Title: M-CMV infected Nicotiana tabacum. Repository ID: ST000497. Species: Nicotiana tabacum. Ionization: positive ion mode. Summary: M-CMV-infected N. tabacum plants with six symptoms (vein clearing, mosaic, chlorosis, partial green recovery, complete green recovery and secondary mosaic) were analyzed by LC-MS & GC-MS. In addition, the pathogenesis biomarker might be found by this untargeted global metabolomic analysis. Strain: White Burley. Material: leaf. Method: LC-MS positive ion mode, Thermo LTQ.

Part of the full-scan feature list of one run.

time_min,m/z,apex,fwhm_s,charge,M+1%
0.02,154.8,4.9e5,2,-,-
0.02,137.0,2.8e5,2,-,-
0.02,151.0,1.7e5,2,-,-
0.02,182.8,1.4e5,2,-,-
0.02,165.0,9.1e4,2,-,-
0.54,184.0,9.8e4,3,-,-
0.54,248.9,9.7e4,5,-,-
0.54,135.0,8.0e4,5,-,-
0.55,122.9,6.8e6,5,1,14
0.55,150.8,3.4e6,5,1,16
0.55,136.8,1.7e6,4,-,-
0.55,138.8,1.2e6,4,1,4
0.55,164.8,9.1e5,4,-,-
0.55,104.9,6.8e5,5,1,15
0.55,166.2,4.8e5,3,-,-
0.55,219.9,3.6e5,4,-,-
0.55,89.1,3.3e5,4,1,10
0.55,220.9,3.3e5,5,1,21
0.55,234.8,3.2e5,4,1,24
0.55,232.8,3.1e5,4,-,-
0.55,178.9,2.9e5,5,-,-
0.55,133.0,2.4e5,5,-,-
0.55,120.9,1.8e5,5,-,-
0.55,194.8,1.5e5,5,-,-
0.55,156.8,1.0e5,4,-,-
0.55,248.0,8.9e4,3,-,-
0.55,166.8,1.1e6,5,-,-
0.55,146.1,4.6e5,5,-,-
0.55,138.0,4.3e5,4,-,-
0.55,119.0,3.2e5,4,-,-
0.55,180.8,2.6e5,5,-,-
0.55,148.9,1.3e5,4,-,-
0.56,218.9,1.2e6,4,-,-
0.56,234.0,1.7e5,4,-,-
0.56,246.9,1.6e5,4,-,-
0.56,147.1,1.3e5,5,-,-
0.56,180.0,1.2e5,4,-,-
0.56,262.8,9.8e4,4,-,-
0.57,184.7,1.6e5,5,-,-
0.60,112.0,1.1e5,5,-,-
0.60,237.0,1.0e5,3,1,26
0.61,321.0,1.9e5,2,1,17
0.61,404.7,1.3e5,2,1,26
0.62,488.8,1.2e5,2,1,26
0.62,572.7,9.1e4,2,1,24
0.62,84.9,1.5e5,5,-,-
0.63,168.8,1.4e6,3,-,-
0.63,206.9,1.1e6,2,1,3
0.63,290.9,9.2e5,2,1,7
0.63,542.7,5.8e5,2,1,17
0.63,374.8,5.0e5,2,1,9
0.63,458.7,3.8e5,2,-,-
0.63,292.9,3.7e5,4,-,-
0.63,544.7,2.5e5,2,1,16
0.63,626.6,2.1e5,2,1,22
0.63,376.8,1.9e5,2,1,6
0.63,628.6,1.6e5,2,1,15
0.63,710.6,1.2e5,2,1,37
0.63,794.6,8.2e4,3,1,50
0.63,275.0,7.7e4,2,-,-
0.63,796.5,7.6e4,2,1,36
0.63,460.8,1.7e5,2,1,10
0.63,794.4,8.3e4,2,1,50
0.64,526.7,9.4e4,3,1,14
0.65,170.9,2.6e5,5,-,-
0.65,253.1,1.2e5,3,-,-
0.65,219.1,1.0e5,1,-,-
0.65,112.9,1.0e5,1,-,-
0.65,280.9,7.8e4,1,-,-
0.65,196.9,7.8e4,1,-,-
0.65,104.0,1.2e7,1,1,6
0.65,132.9,9.0e5,1,-,-
0.65,185.1,4.3e5,1,-,-
0.65,243.2,2.7e5,2,-,-
0.65,304.3,1.6e5,1,-,-
0.65,263.1,1.5e5,1,-,-
0.65,172.0,1.5e5,1,-,-
0.65,175.1,1.2e5,1,-,-
0.65,173.1,1.0e5,1,-,-
0.66,147.1,5.7e6,1,-,-
0.66,225.1,1.2e6,1,1,17
0.66,134.0,1.1e6,1,-,-
0.66,90.0,4.8e5,1,-,-
0.66,184.2,1.3e5,1,-,-
0.66,321.0,1.8e5,2,1,12
0.67,120.0,3.1e5,2,1,9
0.68,148.1,2.7e6,2,1,6
0.68,205.1,1.3e6,4,1,12
0.68,170.1,7.1e5,3,-,-
0.68,357.2,4.2e5,2,1,16
0.68,202.0,3.4e5,2,1,13
0.68,187.9,2.5e5,3,1,12
0.68,334.8,2.0e5,2,1,13
0.68,339.2,1.9e5,2,1,18
0.68,356.3,1.7e5,2,-,-
0.68,307.1,8.4e4,2,1,14
0.68,334.1,8.3e4,3,-,-
0.68,338.3,8.0e4,2,-,-
0.69,286.0,1.2e5,4,-,-
0.69,350.1,1.0e5,3,1,18
0.69,204.2,2.2e5,4,-,-
0.69,187.2,1.2e5,3,-,-
0.69,201.2,8.0e4,3,-,-
0.70,169.1,4.3e5,3,-,-
0.70,163.0,4.2e5,3,1,11
0.70,145.0,1.2e5,3,-,-
0.71,198.0,9.4e5,3,1,10
0.71,309.2,1.1e5,2,-,-
0.72,137.0,4.6e5,2,-,-
0.72,118.1,4.1e5,2,1,8
0.73,154.0,2.4e5,3,1,9
0.73,138.0,2.3e5,2,1,12
0.73,179.3,1.0e5,2,-,-
0.74,374.3,2.0e5,3,-,-
0.74,93.0,1.6e5,3,1,6
0.74,160.1,1.4e5,2,-,-
0.74,191.2,7.7e4,2,-,-
0.75,116.0,1.0e6,2,1,8
0.75,150.1,9.6e4,2,-,-
0.76,434.1,4.9e5,3,1,18
0.76,86.0,4.5e5,2,1,7
0.76,193.0,3.5e5,3,1,9
0.76,416.9,1.6e5,2,1,12
0.77,272.1,4.7e5,2,1,10
0.77,226.1,6.3e5,3,1,12
0.77,98.1,1.6e5,2,-,-
0.78,286.1,5.6e5,2,1,19
0.79,225.0,1.1e5,2,-,-
0.80,118.0,1.5e5,2,-,-
0.80,210.0,2.2e6,2,1,10
0.81,131.1,3.5e5,2,-,-
0.81,242.1,2.8e5,8,1,11
0.82,360.1,1.4e6,2,1,14
0.82,175.1,3.0e5,2,1,10
0.82,174.1,1.9e5,2,-,-
0.83,701.9,2.8e5,2,1,20
0.83,676.9,1.2e5,2,1,31
0.84,335.2,2.5e5,2,1,12
0.84,168.0,9.8e4,4,-,-
0.84,255.1,4.0e5,2,1,14
0.85,144.1,2.8e5,2,-,-
0.85,150.1,3.0e5,2,-,-
0.86,172.1,1.6e5,2,1,16
0.87,272.2,1.1e5,2,1,20
0.87,84.0,4.5e5,2,1,9
0.87,102.0,4.4e5,2,1,7
0.87,330.1,1.1e5,2,1,15
0.88,152.0,2.5e6,3,1,5
0.88,135.0,3.6e5,2,-,-
0.88,321.9,1.7e5,4,1,23
0.91,136.0,6.3e6,2,1,8
0.96,146.1,4.3e5,2,1,9
0.96,118.0,1.8e6,2,1,7
0.96,244.1,3.4e5,2,1,12
0.99,130.1,1.5e5,2,-,-
1.00,256.1,4.4e5,2,1,13
1.00,242.0,8.2e4,3,1,28
1.06,132.1,3.2e5,2,-,-
1.06,168.0,2.6e5,2,-,-
1.09,170.0,5.7e6,2,1,9
1.09,339.0,4.0e5,2,1,13
1.09,338.3,7.8e4,2,-,-
1.10,149.1,1.5e6,2,1,12
1.11,240.2,2.5e5,1,1,20
1.11,102.1,2.0e5,2,-,-
1.12,304.2,2.8e5,3,-,-
1.13,153.0,2.4e7,2,1,7
1.13,304.9,9.6e5,2,1,10
1.13,124.0,8.7e4,2,-,-
1.14,150.1,4.2e5,2,1,12
1.16,179.1,2.0e5,1,-,-
1.16,240.3,1.7e5,2,-,-
1.16,114.1,9.0e4,1,-,-
1.17,163.1,6.3e7,2,1,8
1.17,324.7,1.8e6,2,1,19
1.18,235.7,1.3e5,6,-,-
1.18,235.9,8.7e4,7,-,-
1.20,222.0,2.7e5,6,1,13
1.21,438.0,1.9e5,6,-,-
1.22,361.0,1.6e5,5,-,-
1.22,93.0,5.4e5,4,1,6
1.22,354.9,8.6e4,3,1,22
1.27,210.0,4.2e6,6,1,7
1.27,401.6,5.5e5,2,1,8
1.27,193.0,3.8e5,6,1,9
1.27,144.1,1.7e5,2,-,-
1.27,224.7,1.1e5,2,-,-
1.28,222.1,2.7e5,7,-,-
1.29,202.2,7.9e5,2,1,14
1.31,179.1,7.1e5,2,1,15
1.31,124.0,4.0e5,2,1,8
1.31,256.2,1.2e5,2,1,16
1.31,357.3,1.1e5,1,1,23
1.31,206.2,8.5e4,2,-,-
1.32,332.2,4.0e5,2,1,16
1.33,161.1,4.1e6,2,1,14
1.33,130.0,1.1e5,2,-,-
1.33,234.0,8.3e4,2,-,-
1.34,147.0,1.4e5,2,1,19
1.34,96.1,1.5e5,3,-,-
1.36,378.0,8.5e4,2,1,17
1.37,186.1,6.4e6,2,1,11
1.37,138.0,2.3e6,1,1,10
1.37,371.1,7.6e5,2,1,25
1.37,367.0,1.3e5,1,1,23
1.37,185.2,9.1e4,3,-,-
1.37,182.1,6.6e5,2,1,12
1.38,429.9,2.1e5,2,1,24
1.39,245.0,8.3e5,2,1,12
1.39,488.9,3.9e5,1,1,24
1.39,261.9,1.0e5,2,1,20
1.39,488.2,9.8e4,1,-,-
1.41,330.1,7.8e4,2,1,19
1.42,256.0,2.2e5,2,1,13
1.42,136.0,3.0e5,2,-,-
1.42,119.0,8.4e4,2,-,-
1.45,205.0,3.1e5,2,1,11
1.45,168.0,8.3e4,2,-,-
1.47,176.1,1.3e5,2,-,-
1.47,166.0,1.0e5,2,-,-
1.47,260.2,7.8e4,2,-,-
1.49,132.0,2.0e6,2,1,7
1.49,268.1,1.0e5,2,-,-
1.52,96.1,2.8e5,2,-,-
1.53,135.0,3.1e7,2,1,6
1.53,269.0,1.9e6,2,1,12
1.53,348.2,3.5e5,2,1,18
1.53,207.9,1.5e5,3,-,-
1.54,412.9,1.1e5,2,1,20
1.54,132.1,2.3e6,2,1,8
1.54,268.3,2.5e5,2,-,-
1.54,266.0,2.3e5,2,1,24
1.56,284.1,2.0e5,2,1,16
1.58,168.0,8.8e4,2,-,-
1.59,125.9,2.0e5,2,1,15
1.60,210.0,9.4e4,12,-,-
1.64,169.0,2.7e5,2,1,12
1.64,91.0,8.2e4,10,-,-
1.66,237.8,1.8e5,2,-,-
1.66,95.6,1.5e5,15,-,-
1.66,474.4,1.0e5,2,1,24
1.66,88.1,1.7e5,2,-,-
1.68,270.1,1.1e5,2,-,-
1.69,328.1,8.4e4,2,1,16
1.72,160.8,1.8e5,3,-,-
1.72,88.0,2.0e7,2,1,5
1.72,211.0,8.5e4,2,-,-
1.73,358.2,1.3e5,2,1,13
1.77,282.1,1.3e5,3,1,14
1.77,270.0,1.6e5,2,1,14
1.79,236.9,1.3e5,3,-,-
1.82,220.1,8.2e5,2,1,11
1.82,439.1,9.1e4,2,1,11
1.87,95.6,2.0e5,3,-,-
1.90,174.1,7.5e6,2,1,9
1.90,173.1,3.5e6,2,-,-
1.90,346.1,3.1e5,2,-,-
1.90,347.1,3.0e5,2,1,21
1.91,172.2,2.2e6,2,-,-
1.91,171.2,8.5e5,2,-,-
1.91,345.1,2.2e5,3,-,-
1.91,344.2,1.5e5,2,-,-
1.91,243.3,1.5e5,2,-,-
1.91,343.2,7.6e4,2,-,-
1.93,166.0,5.7e6,2,1,11
1.93,331.1,2.6e5,2,1,25
1.98,219.1,1.4e5,2,-,-
2.00,122.0,8.5e6,2,1,9
2.00,95.6,2.4e5,6,-,-
2.00,194.8,1.8e5,2,-,-
2.00,243.0,1.6e5,2,1,17
2.02,348.0,1.2e5,2,1,17
2.04,212.1,1.2e5,2,-,-
2.05,203.1,1.2e5,2,-,-
2.05,184.1,8.0e4,2,-,-
2.06,178.1,8.4e4,5,-,-
2.07,96.2,6.7e5,3,-,-
2.07,316.3,1.1e5,2,1,23
2.10,220.1,6.6e5,2,1,10
2.10,242.2,8.1e4,2,-,-
2.10,461.1,7.9e4,2,1,22
2.14,250.2,1.4e5,2,1,27
2.15,252.0,1.7e5,2,-,-
2.15,448.3,3.4e5,2,1,25
2.15,229.1,9.2e4,2,-,-
2.16,96.1,6.7e5,6,-,-
2.20,280.1,1.1e5,3,1,18
2.21,186.1,1.2e5,2,-,-
2.21,319.3,3.6e5,2,1,17
2.23,298.2,9.7e4,2,1,13
2.25,161.0,3.7e5,2,1,14
2.25,95.6,2.1e5,10,-,-
2.25,387.1,1.5e5,2,1,29
2.25,579.2,1.2e5,1,1,30
2.26,210.1,1.2e7,2,1,13
2.26,419.1,1.9e6,2,1,25
2.26,418.0,2.5e5,2,-,-
2.26,232.2,8.0e4,3,1,23
2.27,209.2,8.7e5,3,-,-
2.29,205.1,8.0e5,2,1,14
2.31,316.3,2.9e5,2,1,18
2.34,295.2,1.4e5,2,-,-
2.34,545.1,1.2e5,2,1,28
2.35,194.0,1.3e5,2,-,-
2.35,387.0,3.7e5,2,1,20
2.35,102.0,1.2e5,45,-,-
2.35,392.2,8.6e4,2,1,19
2.36,300.4,1.3e5,2,-,-
2.37,130.1,1.0e6,2,1,9
2.37,318.2,1.5e5,2,1,18
2.37,176.1,8.7e4,2,-,-
2.40,231.2,6.9e5,2,1,15
2.40,190.1,1.9e5,2,1,13
2.42,174.2,8.7e4,2,1,20
2.47,95.6,2.8e5,4,-,-
2.48,295.0,8.6e4,5,-,-
2.52,114.0,4.8e5,2,1,9
2.54,300.2,9.9e4,2,-,-
2.62,197.0,1.1e6,2,-,-
2.62,198.0,3.3e5,2,1,21
2.62,195.9,1.4e5,22,-,-
2.62,214.0,8.6e4,2,-,-
2.63,404.0,3.7e5,2,1,11
2.63,409.2,9.0e4,2,1,17
2.63,284.1,9.4e4,2,1,21
2.64,186.0,3.4e6,2,1,23
2.64,170.1,9.9e5,2,1,13
2.64,359.1,4.2e5,2,-,-
2.64,191.1,3.7e5,2,-,-
2.64,360.1,2.2e5,2,1,35
2.64,337.0,1.4e5,2,-,-
2.64,192.1,1.0e5,2,-,-
2.65,169.1,3.9e6,2,-,-
2.65,168.2,6.0e5,2,-,-
2.65,358.1,1.5e5,1,-,-
2.65,254.2,1.0e5,2,1,15
2.65,324.2,9.2e4,2,1,21
2.65,336.1,7.7e4,2,-,-
2.65,352.9,2.9e5,2,1,22
2.65,375.0,1.7e5,2,1,17
2.67,185.1,1.1e7,2,-,-
2.67,368.9,3.9e6,2,1,19
2.67,201.9,3.4e6,2,1,11
2.67,391.0,9.1e5,2,1,20
2.67,207.1,6.8e5,2,1,9
2.67,385.8,4.2e5,2,1,15
2.67,623.1,2.0e5,2,1,32
2.67,390.2,2.0e5,2,-,-
2.67,606.2,8.8e4,2,-,-
2.67,258.0,8.6e4,2,-,-
2.67,574.0,7.6e4,3,-,-
2.67,368.1,6.3e5,2,-,-
2.67,384.3,1.1e5,2,-,-
2.67,291.2,8.3e4,2,-,-
2.70,195.9,9.5e4,6,-,-
2.73,96.1,9.9e5,7,-,-
2.73,344.3,1.2e5,2,1,16
2.73,347.4,1.0e5,2,1,28
2.78,200.1,3.0e7,2,1,11
2.78,202.0,9.1e6,2,1,11
2.78,398.9,1.3e6,2,1,22
2.78,400.8,8.6e5,2,1,18
2.78,398.2,2.2e5,2,-,-
2.78,477.9,1.5e5,2,1,28
2.78,222.1,1.4e5,2,1,16
2.78,272.9,1.3e5,2,1,25
2.78,851.6,9.0e4,2,1,30
2.78,231.7,8.5e4,2,-,-
2.78,230.8,7.9e4,2,-,-
2.80,224.1,9.8e4,3,1,23
2.81,95.6,2.5e5,4,-,-
2.82,430.3,8.6e4,1,-,-
2.83,169.1,2.5e5,4,-,-
2.83,370.1,1.6e5,2,1,23
2.83,266.1,8.2e4,2,1,13
2.84,312.0,1.3e5,3,1,21
2.85,252.1,9.3e4,2,-,-
2.85,257.2,8.1e4,2,1,17
2.87,188.0,1.7e5,2,1,15
2.88,96.1,1.2e6,5,-,-
2.88,288.1,3.1e5,2,1,17
2.89,388.2,1.1e5,2,1,32
2.90,204.0,2.7e5,2,-,-
2.90,222.1,8.3e4,2,-,-
2.90,700.1,1.1e5,1,1,37
2.91,312.1,1.4e5,2,1,15
2.93,217.2,1.2e5,2,-,-
2.95,365.3,1.3e5,2,1,17
2.95,360.2,9.2e4,2,1,27
2.96,95.7,4.3e5,7,-,-
2.96,377.3,2.2e5,2,1,21
2.97,124.0,9.8e4,2,1,16
2.99,488.9,4.9e5,2,1,31
2.99,486.7,3.2e5,2,-,-
2.99,490.8,3.0e5,2,-,-
2.99,488.1,1.7e5,3,-,-
2.99,266.1,9.8e4,2,-,-
3.00,244.0,8.4e6,2,1,11
3.00,246.0,8.3e6,2,1,10
3.00,268.1,9.2e4,2,1,16
